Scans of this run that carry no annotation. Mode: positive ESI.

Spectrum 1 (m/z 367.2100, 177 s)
m/z	intensidad %
70.0652	8
84.0805	9
86.0961	9
110.0713	3
120.0800	3
207.1120	3
253.1497	5
367.2079	100

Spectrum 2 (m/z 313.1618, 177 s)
m/z	intensidad %
70.0651	7
72.0812	5
84.0807	14
86.0960	5
110.0714	4
120.0803	15
123.0437	5
149.0597	13
295.1505	6
313.1596	100

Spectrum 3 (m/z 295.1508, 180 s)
m/z	intensidad %
67.0545	3
82.0651	4
84.0808	5
110.0708	4
120.0813	3
136.0754	3
195.0905	4
232.1679	4
250.1821	3
276.1577	3
295.1496	100

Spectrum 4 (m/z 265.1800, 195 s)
m/z	intensidad %
67.0544	58
69.0701	77
71.0495	46
72.0809	51
79.0544	100
81.0700	79
84.0808	56
89.8912	44
93.0695	67
95.0852	78
102.0435	50
105.0694	66
109.0647	61
122.0707	60
135.0438	45
137.0959	51
151.1106	51
247.1320	72
247.1692	92

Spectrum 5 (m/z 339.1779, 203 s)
m/z	intensidad %
67.0541	6
71.0496	5
81.0699	9
84.0808	7
86.0961	10
91.9616	6
95.0492	11
119.0855	10
123.0448	6
184.0015	7
339.1759	100

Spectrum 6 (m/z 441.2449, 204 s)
m/z	intensidad %
50.0657	1
84.0807	4
86.0963	4
102.0541	2
162.0906	2
166.9974	2
293.2289	2
314.2626	2
441.2462	100

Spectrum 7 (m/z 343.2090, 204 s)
m/z	intensidad %
67.0641	5
70.0655	8
81.0707	5
84.0811	10
86.0967	7
97.0647	5
107.0861	6
203.1883	5
222.9603	6
343.2122	100

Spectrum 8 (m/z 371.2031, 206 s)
m/z	intensidad %
70.0655	4
72.0699	3
81.0700	4
84.0808	5
94.8835	3
169.0695	3
235.7925	3
279.1575	5
306.1566	4
353.2477	5
371.2021	100

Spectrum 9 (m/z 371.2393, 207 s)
m/z	intensidad %
55.0520	1
56.9288	1
81.0699	1
84.0805	1
115.0368	1
244.0052	1
371.2397	100

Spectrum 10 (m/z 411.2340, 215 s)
m/z	intensidad %
69.8991	4
70.0653	4
77.9808	4
84.0807	5
107.0849	6
125.0589	5
177.0538	8
225.7675	5
318.0320	5
392.2774	6
393.2234	8
411.2350	100

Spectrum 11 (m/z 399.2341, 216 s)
m/z	intensidad %
59.9341	2
70.0655	2
84.0807	2
239.2927	2
294.2762	2
311.1982	2
345.1591	2
377.0484	3
381.2620	4
399.2340	100

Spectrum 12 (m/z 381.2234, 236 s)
m/z	intensidad %
148.1115	5
381.2252	100

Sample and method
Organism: Mus musculus
Instrument: Q Exactive
Preparation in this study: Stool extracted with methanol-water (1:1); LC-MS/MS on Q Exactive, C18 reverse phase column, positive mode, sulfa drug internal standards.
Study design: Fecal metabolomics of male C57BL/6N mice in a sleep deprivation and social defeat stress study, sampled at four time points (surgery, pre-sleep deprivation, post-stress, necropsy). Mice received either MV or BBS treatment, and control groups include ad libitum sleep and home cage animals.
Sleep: sleep deprivation
Treatment: BBS (control)
Method: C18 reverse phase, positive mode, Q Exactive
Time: necropsy
Latitude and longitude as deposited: 42.06 N, 87.67 W
Extract: methanol-water (1:1)
Strain: C57BL/6N
Material: stool
Title: ONR Primary - Stool
